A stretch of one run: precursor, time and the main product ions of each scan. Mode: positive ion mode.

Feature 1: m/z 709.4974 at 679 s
- Medium [10-30%]: 101.0613,120.9805,146.0002,164.0085,184.0782,219.1747,376.3159,425.3185,428.3041,572.4581,575.4869,590.5555,608.4047,705.4624,707.4423,707.4955
- Strong [30-70%]: 642.5205
- Very strong [70-100%]: 641.5144

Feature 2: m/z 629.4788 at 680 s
- Weak [0-10%]: 355.0732,523.4954,544.4402,584.9824
- Medium [10-30%]: 91.0549,117.0932,133.9894,184.8910,264.2624,317.2111,318.2161,374.2421,376.3277,464.5172,537.2885,585.3926,601.7698
- Very strong [70-100%]: 629.4757

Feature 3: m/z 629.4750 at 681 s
- Weak [0-10%]: 81.0696,162.0471,175.1302,179.1489,194.1253,256.1558,265.1963,312.9898,317.2122,321.2374,374.2626,375.0052,415.3211,573.4943
- Medium [10-30%]: 169.1270,382.9535,627.3618
- Very strong [70-100%]: 629.4734

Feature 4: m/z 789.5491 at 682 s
- Medium [10-30%]: 56.9052,87.0463,164.0092,206.1458,215.1873,233.1735,261.1642,264.1804,286.3117,460.8004,725.5542,728.3680,780.9911,785.5742,786.5857,786.6710,789.5392
- Very strong [70-100%]: 184.0737

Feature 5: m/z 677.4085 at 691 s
- Medium [10-30%]: 83.0882,96.9316,97.0667,139.9698,245.0013,292.2946,293.2990,378.6781,493.2611,506.5677,551.3146,552.4119,624.4070,654.4131,674.4985,675.4281,675.5234
- Very strong [70-100%]: 677.4099

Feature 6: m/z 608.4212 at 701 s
- Medium [10-30%]: 87.0425,193.1486,211.1010,251.2295,264.2777,282.3161,299.3041,309.3043,340.3568,364.2849,370.3729,489.2653,509.3411,549.3144,554.4090,606.6345
- Strong [30-70%]: 284.2962
- Very strong [70-100%]: 608.4207

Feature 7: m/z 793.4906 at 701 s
- Medium [10-30%]: 131.0348,161.1398,164.0099,186.0788,199.1479,258.2787,339.2978,402.9731,576.4584,586.4426,615.5084,649.5127,651.5283,653.5410,666.5925,789.6152,790.5282
- Very strong [70-100%]: 793.4820

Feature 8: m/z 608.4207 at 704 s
- Weak [0-10%]: 87.0536,125.0965,175.1379,183.1537,196.8794,208.0995,284.2957,285.2932,311.2617,313.2751,316.3853,327.3367,530.8414,584.4948,588.3650,605.4249,606.7664
- Very strong [70-100%]: 608.4206

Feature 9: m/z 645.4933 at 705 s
- Weak [0-10%]: 85.1044,115.0744,125.1345,140.9737,273.0618,286.3118,324.3123,347.1940,445.6593,479.4186,530.3751,587.5509,600.5206,609.8067,624.2990
- Medium [10-30%]: 300.9886,609.4271
- Very strong [70-100%]: 608.4202

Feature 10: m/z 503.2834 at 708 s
- Weak [0-10%]: 184.8987,200.0665,463.0049
- Medium [10-30%]: 107.9675,205.1965,216.9229,227.1081,241.1001,269.3039,282.2798,357.2027,419.3129,446.9906,457.2766,463.3814,500.5512,501.3771
- Very strong [70-100%]: 503.2815

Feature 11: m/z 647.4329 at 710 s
- Medium [10-30%]: 115.9607,117.0872,159.0670,264.2655,266.2779,282.2789,367.3068,458.9788,535.4073,576.4905,577.4931,577.5348,608.5329,627.5446,645.5810
- Strong [30-70%]: 609.4212,647.4316
- Very strong [70-100%]: 608.4189

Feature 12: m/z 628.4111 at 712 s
- Very strong [70-100%]: 111.1233,115.0720,124.9964,163.1087,201.0739,203.1212,243.2867,292.2343,316.2046,353.2628,394.2377,506.3393,530.3714,585.5181,587.4460,597.5612,625.3240,626.3519

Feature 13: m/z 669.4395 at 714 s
- Medium [10-30%]: 157.1197,163.1168,219.1744,261.1656,284.2605,284.3007,301.1681,310.2775,399.2316,468.4145,492.1416,566.7739,640.4953,649.4611,666.6154,667.3990,667.5087
- Very strong [70-100%]: 669.4396

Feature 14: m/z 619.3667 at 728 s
- Medium [10-30%]: 177.1245,212.2029,213.0957,260.9179,321.3334,336.3094,362.9774,382.3078,407.7639,416.2287,467.4034,491.0391,540.0031,541.7422,574.4893,617.3347,617.5741
- Very strong [70-100%]: 619.3644

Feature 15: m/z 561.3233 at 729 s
- Weak [0-10%]: 242.2893,303.1885,376.2525,495.0106,516.3213,517.4340,558.5488,559.5828,559.6722
- Medium [10-30%]: 282.2857,286.9268,295.1638,371.1762,457.2686,513.4265,559.5186
- Strong [30-70%]: 559.3763
- Very strong [70-100%]: 561.3235

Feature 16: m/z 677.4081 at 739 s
- Medium [10-30%]: 96.9258,120.9889,160.9935,174.9512,205.0397,228.0464,277.2159,292.2992,461.2310,500.9866,509.0003,620.5045,631.3910,632.4203,661.4294,674.5817,675.6564
- Very strong [70-100%]: 677.4075

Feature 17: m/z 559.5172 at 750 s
- Medium [10-30%]: 190.9474,275.1443,279.9661,298.9875,311.0755,355.0449,471.3216,496.5643,513.3615
- Strong [30-70%]: 321.1334,458.0682,515.3266,516.3228,517.3121,521.1350,537.8620,557.4503
- Very strong [70-100%]: 559.5173

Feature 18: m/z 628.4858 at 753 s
- Weak [0-10%]: 162.0491,176.0595,198.8727,216.9281,282.3122,284.2594,312.2859,330.2520,409.3017,413.2240,474.3209,526.0560,561.5875,562.5050,625.4796,626.6683
- Strong [30-70%]: 561.5026
- Very strong [70-100%]: 560.4988

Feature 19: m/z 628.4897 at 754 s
- Weak [0-10%]: 86.0016,142.0946,164.9268,265.2449,311.2831,337.3311,380.9761,423.2500,457.9927,480.6511,547.5787,558.5221,561.1795,590.9674,626.6553
- Medium [10-30%]: 562.5065
- Strong [30-70%]: 561.5029
- Very strong [70-100%]: 560.5011

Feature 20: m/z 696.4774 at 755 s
- Weak [0-10%]: 145.0815,389.2538,406.0159,534.8248
- Medium [10-30%]: 87.0444,175.1422,200.1233,200.8884,233.1723,427.1645,462.9920,576.4734,639.4891,648.3820,693.4697,694.6377
- Strong [30-70%]: 561.5047
- Very strong [70-100%]: 560.5006

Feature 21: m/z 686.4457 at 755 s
- Medium [10-30%]: 117.0897,150.9775,184.8905,204.0278,216.9258,249.1417,319.9455,392.7087,535.4870,560.3557,562.5148,564.3201,641.5416,678.7863,683.5264,684.5753
- Strong [30-70%]: 561.5041
- Very strong [70-100%]: 560.5033

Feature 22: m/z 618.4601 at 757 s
- Medium [10-30%]: 244.1189,282.2865,305.2731,367.3384,381.2595,393.1383,439.0867,530.4804,531.4606,560.3982,562.2679,573.3786,574.3516,578.1356
- Strong [30-70%]: 615.5828,616.5854
- Very strong [70-100%]: 560.4999,561.5056

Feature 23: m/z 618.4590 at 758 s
- Medium [10-30%]: 80.9523,82.9451,158.9645,314.9654,357.0444,387.1110,475.8729,481.2695,538.2267,541.2100,550.0181,563.0497,574.3714,615.5053,616.5806
- Strong [30-70%]: 561.5044,615.5838
- Very strong [70-100%]: 560.4975

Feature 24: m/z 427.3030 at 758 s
- Medium [10-30%]: 158.9770,162.9997,164.0037,165.0900,202.1749,220.2258,242.2803,243.2900,256.2637,285.2898,311.2980,381.2618,424.3685,425.1573,425.2967,425.4560
- Strong [30-70%]: 424.4440
- Very strong [70-100%]: 427.2985

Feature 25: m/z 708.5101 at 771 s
- Weak [0-10%]: 176.0412,226.9526,311.3174,439.2000,553.3317,571.4575,592.4872,665.4614,708.5150
- Medium [10-30%]: 496.2681,552.3298,609.3931
- Strong [30-70%]: 495.2634,608.3917,664.4573
- Very strong [70-100%]: 551.3280,607.3895,663.4547

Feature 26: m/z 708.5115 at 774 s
- Weak [0-10%]: 311.7458,439.2035,440.2065,497.2814,553.3317,609.4009,610.3948,666.4772,708.5057
- Medium [10-30%]: 496.2747,665.4567
- Strong [30-70%]: 495.2651,552.3324,608.3948,664.4584
- Very strong [70-100%]: 551.3289,607.3907,663.4517

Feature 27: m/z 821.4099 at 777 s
- Weak [0-10%]: 155.1435,456.2677,666.4607,757.7416,786.5461
- Medium [10-30%]: 90.9770,156.1376,158.0989,158.9624,160.0877,184.0792,247.9042,381.2560,615.5887,685.5396,687.4305
- Strong [30-70%]: 686.4344
- Very strong [70-100%]: 685.4363

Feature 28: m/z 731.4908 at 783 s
- Weak [0-10%]: 87.0460,89.0623,131.0504,184.0784,184.9845,190.9362,319.0347,447.3294,589.5648,660.6011,689.3900,689.4340,692.8599
- Medium [10-30%]: 617.5008,685.4317
- Strong [30-70%]: 686.4355,688.4457
- Very strong [70-100%]: 687.4401

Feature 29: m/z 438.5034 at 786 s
- Weak [0-10%]: 100.0883,176.0654,184.0239,191.1457,284.2871,309.2033,337.1158,339.2250,371.1696,385.7712,399.9864,404.9552,410.3896,436.1753
- Very strong [70-100%]: 438.5031

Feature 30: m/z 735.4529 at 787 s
- Medium [10-30%]: 46.9610,181.0884,185.0825,282.3265,305.1758,384.3825,415.2199,441.1304,575.5026,596.5231,618.5125,675.5999,695.4696,732.8223,735.4537
- Strong [30-70%]: 164.0117,617.5090
- Very strong [70-100%]: 184.0730

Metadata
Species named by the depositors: Homo sapiens
Mass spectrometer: maXis
Study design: Cystic fibrosis bacterial and fungal isolates were grown in artificial sputum medium in plate format and profiled by LC-MS/MS. The design is a collection of isolates with blanks and mixed-culture controls, not a designed comparison.
Preparation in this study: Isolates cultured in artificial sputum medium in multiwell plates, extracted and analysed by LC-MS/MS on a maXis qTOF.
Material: culture
Medium: artificial sputum medium
Dataset: CF Strains ASM Media
Repository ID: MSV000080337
